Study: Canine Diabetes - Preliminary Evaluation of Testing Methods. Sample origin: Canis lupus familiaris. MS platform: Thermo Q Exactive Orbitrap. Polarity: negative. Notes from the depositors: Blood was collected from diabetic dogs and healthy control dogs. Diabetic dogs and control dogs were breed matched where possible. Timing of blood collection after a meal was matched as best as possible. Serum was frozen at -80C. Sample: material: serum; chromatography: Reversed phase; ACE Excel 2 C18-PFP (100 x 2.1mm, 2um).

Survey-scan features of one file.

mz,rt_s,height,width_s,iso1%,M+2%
100.9879,330,1.4e5,38,-,-
89.0099,332,1.9e5,10,-,-
288.0521,337,3.4e4,8,-,-
145.0506,340,2.2e5,9,9,-
89.0097,341,2.0e5,33,-,-
88.8986,341,8.3e4,7,-,-
89.0753,345,8.4e4,12,-,-
87.0450,345,3.6e4,7,-,-
185.0431,346,8.9e4,6,-,-
247.0131,346,3.3e4,6,-,-
302.8983,347,3.0e4,66,-,-
288.0521,351,6.6e4,6,-,-
174.0406,351,2.8e4,6,-,-
189.9993,352,6.5e4,42,-,-
245.1141,353,1.3e5,5,12,-
210.9723,353,4.7e4,6,-,-
267.0734,353,9.6e4,5,-,-
149.0091,353,7.2e4,48,-,-
89.0109,354,1.4e5,9,-,-
264.0547,355,8.1e4,7,-,-
127.9993,357,7.3e4,49,-,-
92.0250,357,1.1e5,11,-,-
153.0230,357,5.3e4,11,-,-
170.8332,357,3.3e4,19,-,-
185.0430,358,4.6e5,6,7,-
247.0132,358,1.9e5,6,5,-
229.0328,358,1.9e5,6,-,-
175.0143,358,1.0e5,6,-,-
115.0401,358,9.7e4,9,-,-
71.0496,358,7.7e4,6,-,-
291.0034,358,6.1e4,6,-,-
257.1006,358,4.7e4,3,-,-
315.0012,358,3.4e4,6,-,-
157.0482,358,3.4e4,4,-,-
334.9933,358,2.8e4,6,-,-
160.8420,359,2.5e5,26,-,-
162.8391,359,2.4e5,21,-,-
176.0386,359,8.6e4,6,-,-
164.8360,359,8.0e4,17,-,-
177.0113,359,3.6e4,5,-,-
216.9803,359,3.3e4,6,-,-
253.0306,359,3.2e4,6,-,-
273.1457,359,3.0e4,3,-,-
316.0785,360,1.1e5,4,-,-
87.0450,360,5.0e4,5,-,-
131.0350,361,2.0e5,12,8,-
248.9603,361,5.9e4,161,-,-
187.1088,361,2.8e4,4,-,-
310.9323,362,3.5e4,20,-,-
230.0127,363,4.7e4,9,-,-
211.9812,364,5.5e4,62,-,-
146.0096,365,1.0e5,59,-,-
246.0731,365,7.5e4,2,-,-
201.0151,365,7.3e4,49,-,-
100.9878,365,7.2e4,3,-,-
174.0043,365,6.5e4,35,-,-
282.0493,365,4.3e4,3,-,-
131.0180,365,2.8e4,49,-,-
625.1526,366,2.9e5,3,-,-
368.0846,366,2.3e5,4,-,-
365.0507,366,2.3e5,4,13,-
325.0320,366,2.2e5,4,-,-
381.0671,366,2.1e5,4,-,-
619.1063,366,1.9e5,3,-,-
311.0629,366,1.6e5,3,-,-
148.0252,366,1.5e5,53,-,-
403.0482,366,1.2e5,4,13,-
155.0099,366,9.7e4,25,-,-
403.0742,366,9.5e4,4,-,-
115.9990,366,8.8e4,49,-,-
115.0149,366,8.4e4,70,-,-
365.0852,366,8.3e4,4,-,-
134.0229,366,6.7e4,3,-,-
284.0759,366,6.5e4,3,-,-
375.0809,366,5.4e4,3,-,-
283.0681,366,4.6e4,3,-,-
230.9556,366,4.0e4,10,-,-
383.0955,366,3.8e4,3,-,-
269.0894,367,3.7e5,4,15,-
397.0312,367,3.4e5,4,16,-
352.0901,367,9.7e4,4,-,-
441.0209,367,8.9e4,4,-,-
247.0466,367,6.8e4,4,-,-
372.1158,367,6.2e4,3,-,-
413.0036,367,6.1e4,4,-,-
327.0293,367,5.9e4,4,-,-
465.0189,367,5.5e4,4,-,-
163.0253,367,4.3e4,5,-,-
191.0198,367,3.7e4,5,-,-
447.0378,367,3.5e4,4,-,-
491.0284,367,3.5e4,3,-,-
92.0250,368,1.5e5,10,-,-
298.9168,369,1.4e5,7,-,-
232.9745,369,4.8e4,15,-,-
268.9527,369,4.4e4,41,-,-
305.9416,369,3.0e4,20,-,-
231.0258,370,5.6e4,49,-,-
240.9105,370,3.5e4,7,-,-
103.0147,371,1.3e5,111,-,-
139.0150,371,9.8e4,71,-,-
160.0257,371,9.7e4,14,-,-
304.9143,371,5.9e4,28,-,-
237.0869,371,4.5e4,4,-,-
75.0082,372,1.9e5,126,-,-
181.0367,372,1.0e5,4,-,-
159.0663,373,3.0e5,3,-,-
169.0983,373,2.7e5,4,-,-
142.0873,373,2.0e5,4,-,-
97.0655,373,7.9e4,3,-,-
116.0716,373,4.9e4,5,-,-
134.0095,373,2.8e4,54,-,-
204.0149,373,3.3e4,22,-,-
170.0918,374,2.5e5,4,-,-
132.9950,374,2.0e5,4,-,-
320.0577,374,1.6e5,3,-,-
148.9545,374,1.5e5,7,-,-
394.0614,374,1.1e5,3,-,-
144.0303,374,1.1e5,75,-,-
338.0195,374,1.0e5,6,-,-
210.9724,374,9.2e4,5,-,-
100.9880,374,8.2e4,11,-,-
429.0751,374,6.0e4,5,-,-
147.0457,374,5.9e4,5,-,-
238.0793,374,5.2e4,5,-,-
445.1201,374,5.2e4,3,-,-
131.9986,374,4.8e4,5,-,-
299.9733,374,4.7e4,5,-,-
222.0302,374,4.5e4,5,-,-
248.0539,374,4.2e4,4,-,-
291.9413,374,4.0e4,5,-,-
115.0037,374,3.6e4,19,-,-
220.0627,374,2.9e4,6,-,-
85.0290,374,2.9e4,42,-,-
114.0196,375,2.8e5,87,-,-
97.0040,375,2.4e5,6,-,-
180.0666,375,2.1e5,5,8,-
112.9988,375,2.1e5,723,-,-
138.0309,375,1.9e5,29,-,-
316.0671,375,1.7e5,4,-,-
102.0195,375,1.2e5,94,-,-
310.0019,375,1.2e5,6,16,-
171.0412,375,1.2e5,68,-,-
117.0193,375,1.1e5,16,-,-
226.0724,375,9.9e4,5,-,-
187.0360,375,9.7e4,50,-,-
158.0095,375,8.7e4,45,-,-
208.0618,375,6.9e4,4,-,-
413.1030,375,6.7e4,5,-,-
289.9445,375,6.4e4,5,-,-
288.0726,375,5.5e4,5,-,-
564.1932,375,5.3e4,3,-,-
276.9552,375,4.3e4,6,-,-
266.9448,375,4.2e4,6,-,-
278.0519,375,3.4e4,5,-,-
683.2667,375,3.4e4,3,-,-
228.0263,375,3.0e4,11,-,-
170.8708,375,3.0e4,6,-,-
103.0035,376,4.2e5,63,4,-
84.0087,376,4.0e5,91,-,-
92.0250,376,1.9e5,10,-,-
112.0040,376,1.8e5,69,-,-
92.0066,376,1.6e5,19,-,-
132.0303,376,1.5e5,83,-,-
300.0469,376,1.5e5,6,14,-
286.9843,376,1.4e5,6,-,-
157.0254,376,1.4e5,76,-,-
362.0170,376,1.1e5,6,-,-
142.0146,376,1.0e5,57,-,-
126.0198,376,8.1e4,88,-,-
236.0598,376,5.7e4,9,-,-
276.0485,376,5.4e4,6,-,-
79.9567,376,5.0e4,6,-,-
284.0006,376,4.8e4,6,-,-
307.9862,376,4.6e4,6,-,-
163.0403,376,3.3e4,6,-,-
217.0294,376,3.2e4,4,-,-
143.0098,376,3.1e4,53,-,-
124.0154,376,3.0e4,15,-,-
272.0525,376,2.9e4,27,-,-
217.9890,377,1.4e5,5,-,-
88.9662,377,1.1e5,10,-,-
330.9740,377,1.0e5,6,-,-
89.0110,377,9.6e4,10,-,-
86.0244,377,7.6e4,87,-,-
173.0203,377,3.1e4,23,-,-
169.0255,378,1.1e5,64,-,-
141.0194,378,4.8e4,6,-,-
286.9335,380,3.1e4,37,-,-
346.0892,382,3.5e5,3,-,-
412.0609,382,2.2e5,3,-,-
171.0663,382,1.8e5,3,-,-
256.0940,382,9.7e4,3,-,-
317.0736,382,4.4e4,3,-,-
185.0204,382,4.3e4,44,-,-
165.0418,382,2.2e5,3,-,-
326.1245,382,1.1e5,4,-,-
89.0753,382,3.9e4,10,-,-
116.0717,383,2.2e5,4,-,-
159.0775,383,2.1e5,4,-,-
210.0772,384,4.2e5,3,10,-
220.0648,385,1.7e5,4,-,-
130.0873,385,1.3e5,3,-,-
204.9802,385,6.8e4,27,-,-
137.9808,385,2.8e4,58,-,-
118.0146,387,1.9e5,98,-,-
127.0150,387,1.2e5,173,-,-
144.0666,387,3.2e4,7,-,-
184.0363,387,2.8e4,77,-,-
217.1193,388,3.4e4,3,-,-
202.0179,388,3.4e4,3,-,-
146.0459,388,2.9e4,62,-,-
253.0829,390,2.8e5,3,-,-
190.0510,390,2.6e5,3,-,-
92.0250,390,2.0e5,25,-,-
337.0351,390,5.1e4,3,-,-
236.0564,390,4.5e4,3,-,-
246.9454,390,3.0e4,44,-,-
173.0455,391,2.1e5,4,-,-
144.0455,391,3.1e4,4,-,-
130.0874,392,3.5e5,3,-,-
239.0785,392,8.9e4,3,-,-
200.1292,392,8.0e4,3,-,-
156.0667,392,4.5e4,17,-,-
283.0686,394,6.2e4,4,-,-
230.0504,394,4.0e4,4,-,-
226.0470,395,3.8e4,61,-,-
261.9517,395,3.0e4,67,-,-
303.0834,396,1.2e5,3,-,-
293.0545,396,1.1e5,3,-,-
100.0401,396,3.6e4,78,-,-
308.9153,396,2.8e4,34,-,-
188.0928,397,6.7e4,3,-,-
159.0664,397,4.4e4,7,-,-
141.0558,398,4.6e5,3,-,-
169.0983,398,3.9e5,4,8,-
142.0874,398,3.0e5,4,-,-
203.0020,398,2.0e5,4,-,-
308.0988,398,7.3e4,3,-,-
237.0857,398,5.7e4,4,-,-
188.0564,398,2.8e4,6,-,-
113.0356,399,2.1e5,93,-,-
145.0255,399,4.0e4,64,-,-
219.0775,400,1.7e5,4,-,-
153.0306,400,9.0e4,87,-,-
105.0191,400,4.4e4,86,-,-
159.0411,400,4.1e4,87,-,-
109.0042,400,3.2e4,74,-,-
112.0151,401,3.4e4,96,-,-
281.0888,401,9.8e4,2,-,-
289.0867,401,6.5e4,5,-,-
136.9324,401,3.9e4,90,-,-
88.8993,401,3.4e4,4,-,-
158.0822,402,4.0e4,2,-,-
299.0634,402,3.2e4,5,-,-
172.8305,402,2.8e4,72,-,-
296.0999,404,6.9e4,4,-,-
149.0462,404,4.8e4,11,-,-
200.1292,405,2.8e5,3,-,-
225.0880,405,2.2e5,4,-,-
268.1166,405,1.0e5,3,-,-
143.0714,405,2.0e5,3,-,-
231.0774,405,6.6e4,4,-,-
212.0541,405,5.9e4,3,-,-
199.9813,405,5.5e4,90,-,-
187.0614,405,4.0e4,7,-,-
98.0245,406,2.2e5,61,6,-
99.0197,406,1.4e5,84,-,-
96.0088,406,1.0e5,107,-,-
92.0250,407,1.8e5,35,5,-
107.0250,407,1.4e5,99,-,-
108.0202,407,1.1e5,106,-,-
84.0280,407,3.4e4,76,-,-
235.0724,408,2.8e5,2,-,-
246.9916,408,4.7e4,5,-,-
183.0411,408,3.8e4,67,-,-
198.0521,408,3.3e4,39,-,-
196.0363,408,2.8e4,63,-,-
218.9968,409,3.6e5,4,-,-
95.0247,409,8.0e4,97,-,-
143.0462,409,7.2e4,93,-,-
167.0350,409,3.8e4,3,-,-
210.0521,409,3.3e4,79,-,-
217.9618,409,3.2e4,69,-,-
199.0070,410,4.6e4,5,-,-
157.0506,411,2.3e5,3,-,-
111.0200,411,1.5e5,110,-,-
89.0103,411,6.3e4,4,-,-
113.0607,411,5.7e4,7,-,-
168.0415,411,4.6e4,91,-,-
92.0067,412,1.6e5,43,-,-
186.0771,412,1.6e5,4,-,-
123.0201,412,1.3e5,91,-,-
230.9968,412,8.4e4,4,-,-
287.0384,412,8.3e4,6,-,-
180.0415,412,7.3e4,77,-,-
224.1041,412,7.1e4,4,-,-
307.0127,412,4.6e4,5,-,-
248.9844,412,3.9e4,5,-,-
170.0572,412,3.8e4,77,-,-
112.0404,412,3.7e4,95,-,-
173.0456,412,3.4e4,9,-,-
185.0567,412,3.0e4,48,-,-
169.0500,412,2.8e4,9,-,-
259.0135,412,3.0e5,6,12,-
141.0306,412,2.8e5,90,-,-
288.0183,412,2.0e5,4,11,-
187.0143,412,1.8e5,6,4,32
137.0357,412,1.6e5,79,-,-
265.0305,412,1.4e5,5,-,-
159.0664,412,1.1e5,7,-,-
219.0875,412,1.1e5,6,-,-
115.0764,412,1.0e5,5,-,-
281.1007,412,1.0e5,4,-,-
241.0330,412,9.3e4,6,-,-
327.0009,412,7.8e4,6,-,-
243.0484,412,7.1e4,7,-,-
200.0927,412,6.5e4,6,-,-
85.0653,412,6.4e4,6,-,-
238.1196,412,5.6e4,5,-,-
274.9861,412,5.4e4,6,-,-
243.0984,412,5.2e4,5,-,-
182.0571,412,5.2e4,75,-,-
214.0334,412,4.7e4,5,-,-
199.1087,412,4.5e4,6,-,-
147.0663,412,4.2e4,7,-,-
303.0034,412,3.5e4,6,-,-
329.1221,412,3.5e4,4,-,-
170.0824,412,3.3e4,5,-,-
185.0930,412,2.9e4,4,-,-
152.0466,413,1.6e5,91,-,-
219.0775,413,1.6e5,3,-,-
470.1515,413,1.3e5,3,-,-
155.0463,413,7.1e4,90,-,-
188.0930,413,3.2e4,4,-,-
150.0309,414,4.7e4,77,-,-
203.0019,415,5.3e4,4,-,-
127.0402,415,1.4e5,4,-,-
135.0312,415,7.7e4,5,-,-
205.0730,416,1.1e5,3,-,-
135.0202,416,4.0e4,101,-,-
174.0561,417,4.3e5,4,-,-
176.0387,417,1.1e5,5,-,-
242.0425,417,7.5e4,6,-,-
260.1289,417,6.1e4,3,-,-
130.0662,417,5.3e4,3,-,-
229.1192,418,2.7e5,3,-,-
155.9915,418,6.2e4,102,-,-
139.0514,418,4.0e4,78,-,-
156.0415,418,3.8e4,82,-,-
278.0704,419,4.6e4,6,-,-
124.0278,419,4.0e4,74,-,-
198.0523,419,3.7e4,28,-,-
158.0822,420,3.2e5,4,-,-
308.9157,420,2.8e4,26,-,-
98.0245,420,2.0e5,67,-,-
279.0984,420,7.0e4,3,-,-
89.0100,421,5.3e4,14,-,-
310.1156,422,2.0e5,5,-,-
127.0514,422,9.1e4,89,-,-
221.0679,422,3.9e4,16,-,-
110.0359,423,7.7e4,123,-,-
167.0326,423,6.2e4,3,-,-
213.0381,423,3.6e4,3,-,-
261.0073,424,8.5e4,3,-,-
178.9772,424,7.8e4,82,-,-
276.0488,425,1.2e5,3,-,-
82.0294,425,3.1e4,79,-,-
230.0426,425,3.0e4,3,-,-
226.0697,427,2.9e5,3,-,-
233.0124,427,2.2e5,3,-,-
116.0717,427,1.5e5,3,-,-
194.0571,427,5.2e4,57,-,-
119.0251,427,4.4e4,108,-,-
162.0230,427,4.4e4,3,-,-
232.9759,427,6.8e4,4,-,-
141.0558,427,4.9e4,4,-,-
165.0227,428,1.2e5,5,-,-
130.0874,428,1.0e5,6,-,-
303.0720,428,7.0e4,3,-,-
259.1298,430,2.4e5,4,-,-
279.1019,431,3.7e5,3,-,-
244.0652,431,1.2e5,4,13,-
254.0130,431,5.4e4,3,-,-
165.0303,431,3.7e4,4,-,-
231.0876,431,3.1e4,4,-,-
233.0124,432,8.1e4,4,-,-
197.0222,432,3.6e4,69,-,-
219.0874,434,1.8e5,3,-,-
189.0773,434,3.8e4,4,-,-
261.0073,434,1.8e5,4,-,-
157.0506,434,1.7e5,4,-,-
274.9762,434,1.3e5,4,-,-
346.9754,434,1.2e5,4,-,-
313.0566,434,1.2e5,4,-,-
328.9947,434,1.0e5,4,-,-
137.0600,434,8.8e4,4,-,-
120.0568,434,4.8e4,113,-,-
154.0623,434,3.5e4,79,-,-
144.0666,435,3.2e5,4,6,-
123.9022,435,2.2e5,15,-,-
